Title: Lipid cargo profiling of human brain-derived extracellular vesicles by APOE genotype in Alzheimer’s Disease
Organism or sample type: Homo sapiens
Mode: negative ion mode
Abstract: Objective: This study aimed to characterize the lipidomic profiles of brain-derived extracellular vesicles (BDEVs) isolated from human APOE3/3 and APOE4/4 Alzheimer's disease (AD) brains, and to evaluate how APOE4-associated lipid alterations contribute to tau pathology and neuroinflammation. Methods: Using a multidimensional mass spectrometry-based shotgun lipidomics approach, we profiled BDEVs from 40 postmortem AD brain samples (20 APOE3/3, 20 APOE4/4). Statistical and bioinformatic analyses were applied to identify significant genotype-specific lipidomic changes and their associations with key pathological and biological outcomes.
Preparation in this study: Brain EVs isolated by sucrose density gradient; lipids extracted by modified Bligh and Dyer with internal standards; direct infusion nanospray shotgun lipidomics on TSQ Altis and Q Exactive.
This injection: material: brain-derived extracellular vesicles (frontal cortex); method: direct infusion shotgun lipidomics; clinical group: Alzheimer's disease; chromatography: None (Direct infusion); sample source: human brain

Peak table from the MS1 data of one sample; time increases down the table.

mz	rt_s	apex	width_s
594.882	68	6.2e4	5
756.557	68	5.5e4	5
886.511	68	5.4e4	10
792.939	68	5.3e4	3
652.384	69	7.9e4	3
805.504	69	7.3e4	12
692.379	69	5.3e4	4
578.276	69	5.3e4	3
559.954	69	6.9e4	15
914.541	69	5.8e4	12
899.531	69	5.7e4	9
898.546	69	5.6e4	3
578.347	70	5.5e4	6
626.953	70	4.3e4	5
841.539	71	7.4e4	8
781.574	71	7.3e4	17
890.671	71	6.9e4	8
799.533	71	6.8e4	4
877.656	71	6.2e4	7
827.564	71	6.2e4	19
660.555	71	5.6e4	6
729.564	71	6.4e4	30
878.669	71	6.4e4	8
742.942	71	6.0e4	4
560.591	72	5.1e4	5
914.586	72	7.4e4	4
811.570	72	6.8e4	7
886.655	72	6.1e4	10
965.562	72	5.8e4	6
677.493	73	5.7e4	5
698.472	73	6.1e4	4
676.385	74	5.5e4	3
976.932	74	5.3e4	12
797.518	74	4.9e4	5
960.937	74	4.6e4	5
870.551	75	7.9e4	45
916.522	75	6.6e4	23
660.555	75	6.0e4	3
637.356	75	5.3e4	3
552.959	75	5.2e4	4
622.337	75	4.9e4	3
729.018	76	6.2e4	9
770.954	76	6.0e4	5
594.882	76	5.7e4	6
565.334	77	6.8e4	6
830.555	77	7.0e4	16
881.502	77	6.3e4	4
805.544	77	5.5e4	8
866.661	77	5.5e4	8
939.838	77	5.3e4	5
627.533	77	4.8e4	7
810.494	77	4.4e4	4
721.505	78	8.1e4	61
727.530	78	7.6e4	7
742.941	78	7.5e4	6
728.515	78	7.3e4	18
898.546	78	7.2e4	5
685.611	78	7.0e4	12
836.946	78	7.0e4	16
620.358	78	7.0e4	18
583.288	78	6.4e4	24
769.573	78	6.4e4	7
912.569	78	6.2e4	6
851.564	78	6.2e4	17
872.640	78	5.9e4	4
636.389	78	5.9e4	4
788.584	78	5.8e4	7
799.534	78	5.5e4	4
776.944	78	5.5e4	14
624.353	78	5.1e4	9
698.605	78	5.0e4	6
793.560	78	4.9e4	5
811.570	78	7.3e4	2
872.568	78	7.2e4	18
881.522	78	7.0e4	32
709.442	78	6.8e4	8
794.568	78	6.5e4	9
909.639	78	6.3e4	7
799.566	78	6.0e4	10
756.556	78	5.5e4	4
604.363	78	5.4e4	4
692.944	79	6.3e4	13
854.555	79	4.4e4	10
837.625	80	7.3e4	14
914.542	80	5.5e4	5
965.563	82	4.6e4	4
592.950	83	6.5e4	4
805.504	84	6.2e4	9
560.591	84	6.1e4	4
819.520	84	5.9e4	8
638.369	84	5.6e4	12
728.515	84	7.3e4	18
896.494	84	5.8e4	14
591.404	84	4.9e4	7
765.528	85	7.1e4	9
608.321	85	7.0e4	7
872.532	85	6.9e4	14
914.586	85	6.4e4	10
661.548	85	6.1e4	8
676.384	85	5.9e4	10
565.335	85	5.9e4	5
853.848	85	5.9e4	14
918.546	85	5.6e4	4
860.658	85	5.6e4	2
899.512	85	5.5e4	4
622.337	85	5.3e4	4
810.494	85	4.8e4	6
851.528	85	7.5e4	14
815.528	85	6.8e4	6
801.513	85	6.4e4	8
720.861	85	6.2e4	16
659.948	85	6.1e4	9
648.353	85	6.0e4	10
754.518	85	5.9e4	6
736.488	85	5.6e4	8
674.368	85	5.2e4	4
630.208	85	4.9e4	6
827.523	85	4.7e4	8
878.669	85	4.5e4	5
896.567	86	5.6e4	9
914.541	86	5.5e4	5
729.527	86	5.4e4	3
881.502	86	4.7e4	5
751.530	87	7.1e4	6
821.536	87	6.6e4	19
728.527	87	5.9e4	12
656.512	87	6.7e4	4
552.959	87	6.4e4	4
860.533	87	5.5e4	5
581.330	87	5.4e4	5
698.605	87	4.7e4	5
930.502	87	4.7e4	4
841.539	87	4.6e4	6
874.583	88	6.9e4	6
832.645	88	5.2e4	4
892.932	88	6.7e4	14
805.544	88	5.9e4	8
668.380	88	5.9e4	11
677.493	88	5.1e4	8
559.288	91	5.0e4	5
676.950	91	4.9e4	6
890.671	92	6.6e4	6
823.567	92	6.6e4	16
810.946	92	6.1e4	3
765.553	92	5.7e4	3
624.353	92	5.7e4	7
842.935	92	5.7e4	12
742.942	92	5.3e4	6
565.334	92	5.3e4	3
698.974	92	4.9e4	12
657.580	92	4.7e4	5
773.555	92	4.5e4	6
886.655	92	4.5e4	4
576.955	92	4.3e4	7
660.555	93	7.1e4	10
902.547	93	6.7e4	17
642.947	93	6.0e4	8
976.932	93	5.9e4	11
661.548	93	5.7e4	6
828.541	93	5.5e4	4
847.628	93	4.9e4	12
866.660	93	4.6e4	8
726.948	94	6.4e4	14
670.593	94	6.4e4	10
634.373	94	4.8e4	5
899.513	94	4.8e4	6
860.533	94	4.5e4	3
664.349	94	4.4e4	7
664.384	95	5.6e4	5
896.494	95	5.4e4	7
736.406	95	4.8e4	3
692.380	95	4.8e4	4
660.543	95	4.7e4	9
891.672	95	4.6e4	5
832.646	95	5.3e4	5
659.948	96	6.6e4	7
714.303	96	6.3e4	7
942.930	96	5.7e4	2
736.990	96	5.4e4	7
578.276	96	3.9e4	6
838.597	97	6.5e4	9
588.332	97	6.3e4	8
788.508	97	6.1e4	6
799.534	97	6.0e4	6
886.655	97	5.3e4	3
810.495	97	5.3e4	7
912.570	97	5.1e4	6
763.527	97	4.8e4	11
727.530	98	5.8e4	7
872.567	98	5.7e4	4
603.477	98	5.6e4	7
853.849	98	5.5e4	3
741.473	98	5.1e4	2
832.609	98	5.1e4	6
788.584	98	5.1e4	5
565.334	98	5.1e4	7
627.533	98	4.9e4	6
872.641	98	4.9e4	6
664.349	99	5.7e4	10
863.613	99	5.5e4	10
779.521	99	5.4e4	5
559.954	100	8.2e4	13
581.874	100	8.1e4	15
968.946	100	7.9e4	5
692.944	100	7.6e4	4
594.882	100	7.6e4	6
592.950	100	6.4e4	3
736.488	100	6.3e4	3
976.932	100	6.1e4	18
642.947	100	5.8e4	4
804.956	100	5.4e4	5
742.942	100	5.4e4	5
698.472	100	5.3e4	3
626.953	100	5.2e4	4
558.595	100	5.1e4	7
661.548	100	4.6e4	2
563.336	100	4.4e4	4
896.567	102	6.3e4	9
601.324	102	6.3e4	9
916.522	102	6.2e4	9
772.516	102	5.8e4	3
682.575	102	5.1e4	6
710.953	102	4.8e4	4
763.527	103	4.8e4	10
793.559	103	2.8e4	4
821.858	104	2.2e4	5
560.592	105	6.5e4	14
891.607	105	6.4e4	3
781.574	105	6.3e4	4
765.528	105	6.2e4	10
854.503	105	5.4e4	13
830.520	105	5.2e4	3
843.633	105	5.1e4	14
783.538	105	4.8e4	5
618.342	105	4.2e4	6
886.655	105	3.9e4	8
865.577	106	6.8e4	3
875.614	106	6.7e4	4
809.533	106	6.2e4	3
870.515	106	6.2e4	8
726.482	106	5.6e4	24
811.570	106	5.5e4	4
580.363	106	5.4e4	4
698.605	106	5.2e4	12
638.369	106	5.1e4	4
692.380	106	4.7e4	3
622.373	106	4.7e4	13
910.941	106	4.1e4	6
722.515	106	4.0e4	4
763.512	106	3.3e4	9
870.625	106	5.8e4	4
813.585	106	5.4e4	13
773.555	106	4.4e4	6
868.501	106	3.9e4	7
886.511	106	3.9e4	6
805.504	106	3.7e4	8
818.549	108	3.1e4	4
818.630	108	2.4e4	3
741.472	109	3.0e4	3
942.929	109	3.5e4	7
570.466	110	3.1e4	5
898.510	110	7.9e4	3
881.521	110	5.8e4	8
740.013	110	5.7e4	3
728.527	110	5.2e4	6
872.568	110	4.8e4	8
847.628	110	4.8e4	6
559.954	110	4.5e4	4
754.518	110	4.5e4	6
772.516	110	4.5e4	8
668.380	110	4.4e4	7
832.609	110	4.2e4	7
939.838	110	4.2e4	8
815.529	110	4.1e4	7
731.489	110	3.8e4	4
860.657	110	3.6e4	11
627.533	110	3.5e4	5
866.660	110	3.3e4	5
655.564	110	3.3e4	5
837.584	111	8.0e4	4
711.982	111	7.2e4	7
580.363	111	7.0e4	6
960.938	111	6.8e4	14
896.494	111	6.6e4	6
736.488	111	6.5e4	5
804.956	111	5.9e4	6
723.982	111	5.8e4	5
714.302	111	5.6e4	4
827.522	111	5.4e4	3
654.364	111	4.3e4	11
890.671	111	3.9e4	5
916.522	113	7.5e4	3
595.890	113	7.4e4	5
744.520	113	7.2e4	4
751.530	113	7.2e4	4
700.989	113	6.8e4	6
558.315	113	6.8e4	4
736.406	113	6.3e4	4
851.529	113	6.1e4	4
821.537	113	5.7e4	7
582.380	113	5.5e4	7
638.369	113	5.4e4	5
914.506	113	5.3e4	15
872.533	113	5.3e4	4
752.502	113	5.1e4	13
949.568	113	5.1e4	5
594.882	113	5.0e4	7
571.498	113	4.9e4	15
821.858	113	4.7e4	8
661.548	113	4.6e4	7
838.597	113	4.6e4	5
811.570	113	4.3e4	7
711.627	113	4.3e4	9
581.330	113	4.2e4	5
724.530	113	4.2e4	6
634.373	113	4.1e4	5
557.322	114	2.9e4	5
793.559	114	2.9e4	3
558.595	115	4.2e4	5
756.556	115	3.9e4	4
703.507	115	2.8e4	6
798.566	115	4.9e4	9
827.493	115	2.9e4	6
669.580	117	3.0e4	4
609.951	117	3.0e4	5
562.588	117	2.8e4	4
792.939	119	3.8e4	8
860.595	119	8.1e4	5
574.479	119	8.1e4	5
784.515	119	8.1e4	2
835.570	119	7.9e4	3
876.653	119	7.5e4	6
911.566	119	7.0e4	5
935.671	119	6.6e4	4
853.509	119	6.5e4	6
715.509	119	6.5e4	5
872.531	119	6.2e4	5
648.353	119	5.7e4	13
580.363	119	5.7e4	4
830.520	119	5.6e4	5
698.472	119	5.4e4	8
943.805	119	5.3e4	17
818.550	119	5.2e4	6
769.573	119	4.5e4	2
627.533	119	4.5e4	6
881.521	119	4.3e4	12
810.494	119	4.2e4	10
772.515	119	4.2e4	7
842.936	119	4.1e4	5
799.534	119	4.0e4	5
728.527	119	3.8e4	3
754.517	119	3.7e4	16
974.791	120	7.5e4	6
754.577	120	7.1e4	21
807.503	120	6.6e4	5
660.555	120	5.5e4	5
728.515	120	5.3e4	12
866.660	120	5.1e4	6
763.527	120	4.9e4	19
698.605	120	4.8e4	7
772.536	120	4.0e4	10
752.851	120	2.8e4	7
622.337	121	4.9e4	8
638.369	121	4.6e4	5
870.515	121	7.9e4	4
674.268	121	7.6e4	4
760.552	121	7.3e4	5
594.380	121	6.9e4	3
865.577	121	6.5e4	4
856.499	121	6.2e4	2
642.947	121	5.4e4	12
668.380	121	5.4e4	6
576.955	121	4.9e4	7
661.548	121	4.8e4	3
588.332	121	4.8e4	4
898.546	121	4.7e4	6
606.379	121	4.5e4	7
793.559	121	4.5e4	6
603.477	121	3.9e4	10
565.334	121	3.6e4	7
813.513	121	3.4e4	4
794.951	121	3.1e4	10
727.493	122	8.1e4	3
875.613	122	8.0e4	5
737.998	122	7.7e4	3
780.518	122	7.7e4	3
619.919	122	7.7e4	6
581.874	122	7.6e4	4
608.321	122	7.5e4	6
740.013	122	6.8e4	5
723.480	122	6.7e4	5
832.609	122	6.5e4	10
851.530	122	6.3e4	5
662.369	122	6.2e4	3
782.569	122	6.2e4	10
583.288	122	6.2e4	3
751.530	122	6.0e4	7
859.629	122	5.9e4	6
765.553	122	5.7e4	8
787.857	122	5.7e4	14
